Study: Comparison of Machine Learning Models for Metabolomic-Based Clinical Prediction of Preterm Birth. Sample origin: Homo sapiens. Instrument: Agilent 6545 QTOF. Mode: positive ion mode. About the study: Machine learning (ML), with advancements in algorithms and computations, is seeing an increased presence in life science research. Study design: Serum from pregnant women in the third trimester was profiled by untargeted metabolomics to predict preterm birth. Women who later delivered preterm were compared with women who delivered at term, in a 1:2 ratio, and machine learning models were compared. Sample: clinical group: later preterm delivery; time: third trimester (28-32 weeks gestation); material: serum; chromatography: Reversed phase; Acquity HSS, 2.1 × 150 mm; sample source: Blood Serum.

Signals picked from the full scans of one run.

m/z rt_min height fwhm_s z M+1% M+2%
215.127 5.54 2.5e3 3 - - -
156.559 5.54 1.1e3 3 - - -
375.197 5.54 8.0e2 9 - - -
567.333 5.54 1.8e3 6 1 26 -
233.138 5.54 1.4e3 3 - - -
277.102 5.54 1.1e3 5 - - -
497.308 5.54 7.3e2 5 1 39 -
154.123 5.55 6.4e2 4 - - -
537.286 5.55 5.3e2 8 - - -
225.146 5.57 1.5e3 4 - - -
208.035 5.58 9.3e2 3 - - -
137.054 5.58 9.1e2 5 - - -
277.140 5.58 5.7e2 10 - - -
269.135 5.58 3.3e3 6 1 14 -
283.151 5.58 2.4e3 4 1 12 -
160.991 5.58 2.3e3 3 - - -
235.154 5.58 1.9e3 6 - - -
202.017 5.58 1.4e3 3 - - -
206.115 5.58 8.9e2 3 - - -
101.060 5.59 1.9e3 6 - - -
538.294 5.59 6.2e2 4 - - -
239.125 5.59 2.1e3 6 1 13 -
197.115 5.59 1.5e3 5 - - -
319.107 5.60 6.6e2 10 - - -
267.119 5.62 1.5e3 12 - - -
281.099 5.62 1.0e3 5 - - -
245.174 5.62 9.5e2 3 - - -
403.229 5.62 7.7e2 10 - - -
209.093 5.62 1.0e3 3 - - -
611.360 5.62 9.6e2 6 1 29 -
351.111 5.62 8.1e2 3 - - -
417.178 5.62 5.5e2 2 - - -
271.115 5.63 3.8e3 4 1 10 -
221.079 5.63 2.8e3 3 - - -
191.128 5.63 3.7e3 3 1 11 -
235.092 5.63 2.3e3 4 - - -
238.142 5.63 2.0e3 3 - - -
465.199 5.63 1.6e3 3 - - -
188.000 5.63 1.5e3 4 - - -
217.081 5.63 1.3e3 4 - - -
345.187 5.63 1.3e3 10 - - -
208.131 5.63 1.0e3 9 - - -
117.091 5.63 8.8e2 3 - - -
211.099 5.63 8.7e2 2 - - -
112.991 5.63 7.0e2 5 - - -
434.158 5.63 6.1e2 2 - - -
307.151 5.63 6.0e2 7 - - -
211.130 5.63 5.9e2 6 - - -
377.046 5.63 5.7e2 5 - - -
223.048 5.63 5.4e2 3 - - -
292.070 5.64 3.2e3 4 1 11 -
99.080 5.64 2.9e3 4 - - -
172.028 5.64 2.3e3 5 - - -
202.112 5.64 9.7e2 3 2 37 -
136.056 5.64 8.3e2 4 - - -
482.190 5.64 8.3e2 3 - - -
86.518 5.64 7.4e2 5 - - -
218.087 5.64 7.4e2 2 - - -
252.128 5.64 5.5e2 2 - - -
71.086 5.64 9.2e2 4 - - -
189.089 5.64 8.8e2 3 - - -
311.145 5.64 7.6e2 7 - - -
285.065 5.64 6.9e2 4 - - -
161.065 5.65 1.5e3 5 - - -
265.140 5.65 9.4e2 15 - - -
419.224 5.65 8.5e2 10 - - -
303.119 5.66 6.9e2 4 - - -
177.089 5.67 3.1e3 4 1 10 -
186.221 5.67 9.2e2 5 - - -
184.206 5.67 6.4e2 4 - - -
235.130 5.68 1.4e3 3 - - -
234.112 5.68 1.2e3 3 - - -
447.255 5.68 5.9e2 8 - - -
142.122 5.69 9.6e2 5 - - -
128.106 5.70 1.5e3 3 - - -
494.300 5.71 1.1e3 8 - - -
181.120 5.71 1.0e3 4 - - -
655.386 5.71 5.6e2 6 - - -
239.162 5.72 1.1e3 14 - - -
475.206 5.72 1.1e3 3 1 31 -
339.186 5.72 5.4e2 7 - - -
207.159 5.72 1.0e3 3 - - -
267.156 5.72 8.4e2 5 - - -
90.507 5.73 9.4e2 46 - - -
192.065 5.73 1.3e3 3 - - -
333.144 5.74 4.2e3 4 1 16 -
176.070 5.74 7.1e2 3 - - -
247.153 5.74 6.5e2 3 - - -
233.201 5.74 5.8e2 4 - - -
205.083 5.74 1.6e3 10 - - -
285.130 5.74 6.9e2 3 - - -
139.112 5.74 6.0e2 7 - - -
91.505 5.74 5.9e2 11 - - -
151.070 5.76 1.4e3 3 - - -
263.125 5.76 7.4e2 24 - - -
227.164 5.77 8.6e2 3 - - -
263.184 5.77 6.5e2 3 - - -
253.141 5.77 2.0e3 5 - - -
153.127 5.77 1.4e3 3 - - -
315.177 5.77 1.1e3 5 - - -
463.250 5.77 9.2e2 7 - - -
135.117 5.77 8.1e2 3 - - -
299.144 5.77 6.8e2 7 - - -
347.137 5.77 5.5e2 3 - - -
228.099 5.77 5.2e2 4 - - -
98.984 5.78 2.1e3 4 - - -
355.126 5.78 1.5e3 3 1 22 -
301.118 5.78 6.9e2 3 - - -
224.127 5.78 6.8e2 4 - - -
309.226 5.79 6.9e2 7 - - -
155.047 5.79 6.4e2 3 - - -
310.200 5.79 6.2e2 5 - - -
186.068 5.79 5.4e2 3 - - -
227.125 5.79 1.1e3 4 - - -
301.161 5.80 5.5e2 11 - - -
265.104 5.81 1.6e3 3 - - -
309.130 5.81 6.8e2 4 - - -
241.141 5.82 3.8e3 4 1 10 -
238.142 5.82 5.2e2 3 - - -
274.141 5.82 2.7e3 4 1 16 -
249.109 5.82 2.5e3 3 1 18 -
200.128 5.82 2.5e3 3 1 12 -
314.231 5.82 1.2e3 2 - - -
327.177 5.82 7.5e2 4 - - -
333.214 5.82 5.3e2 7 - - -
269.099 5.83 5.5e2 3 - - -
246.130 5.83 1.2e3 4 - - -
251.088 5.83 8.1e2 10 - - -
296.107 5.83 6.3e2 3 - - -
341.190 5.83 6.0e2 5 - - -
311.146 5.84 2.4e3 4 1 18 46
301.140 5.84 8.1e2 3 - - -
107.967 5.84 2.4e3 4 - - -
298.172 5.84 1.4e3 3 2 29 -
327.143 5.84 9.1e2 5 - - -
302.156 5.84 6.2e2 6 - - -
140.068 5.84 6.0e2 9 - - -
307.158 5.85 4.1e3 3 2 25 -
218.088 5.85 4.0e3 4 2 19 -
321.121 5.85 3.6e3 3 - - -
202.113 5.85 3.4e3 4 2 33 -
425.211 5.85 3.1e3 3 1 21 -
343.067 5.85 2.7e3 4 - - -
360.057 5.85 2.6e3 3 - - -
419.194 5.85 2.5e3 4 1 16 -
337.093 5.85 2.4e3 4 1 15 21
297.062 5.85 2.0e3 4 - - -
229.076 5.85 2.0e3 4 - - -
281.097 5.85 1.9e3 5 - - -
291.052 5.85 1.5e3 5 - - -
403.229 5.85 1.2e3 4 - - -
456.140 5.85 7.2e2 3 1 44 -
90.976 5.85 6.6e2 3 - - -
314.148 5.85 6.5e2 3 - - -
469.192 5.85 6.3e2 4 - - -
243.941 5.85 6.0e2 3 - - -
212.098 5.85 2.9e3 4 2 26 -
188.000 5.85 2.7e3 7 - - -
155.038 5.85 2.4e3 4 - - -
223.049 5.85 2.3e3 4 - - -
219.089 5.85 1.6e3 3 2 31 -
377.047 5.85 1.3e3 6 - - -
117.091 5.85 1.2e3 3 - - -
455.171 5.85 9.5e2 3 - - -
550.177 5.85 7.7e2 4 - - -
331.616 5.85 7.2e2 4 2 59 -
203.109 5.85 6.7e2 5 - - -
432.163 5.85 5.9e2 3 - - -
235.092 5.86 2.6e3 7 - - -
324.134 5.86 1.4e3 4 2 31 -
190.001 5.86 7.9e2 5 - - -
462.024 5.86 6.8e2 6 - - -
220.087 5.86 6.6e2 3 - - -
231.107 5.86 6.5e2 4 - - -
533.186 5.86 5.8e2 4 - - -
345.157 5.87 8.5e2 4 - - -
334.137 5.87 5.6e2 5 - - -
203.066 5.87 7.5e2 3 - - -
161.065 5.88 1.8e3 9 - - -
71.085 5.88 1.6e3 9 - - -
375.234 5.89 3.6e3 8 1 19 -
581.349 5.89 2.8e3 8 1 27 -
136.056 5.89 1.5e3 8 - - -
196.131 5.89 1.0e3 4 - - -
329.193 5.89 3.3e3 5 - - -
172.028 5.89 3.2e3 9 - - -
283.151 5.89 2.1e3 9 1 12 -
237.109 5.89 1.9e3 6 - - -
241.104 5.89 1.1e3 4 - - -
359.008 5.89 7.0e2 4 - - -
86.518 5.89 6.9e2 11 - - -
112.991 5.90 9.1e2 8 - - -
290.044 5.90 8.1e2 9 - - -
156.068 5.90 9.5e2 7 - - -
305.135 5.90 7.8e2 4 - - -
285.130 5.90 6.2e2 6 - - -
507.276 5.90 5.3e2 11 - - -
274.658 5.90 5.2e2 2 - - -
123.081 5.91 1.4e3 4 - - -
181.123 5.91 7.0e2 4 - - -
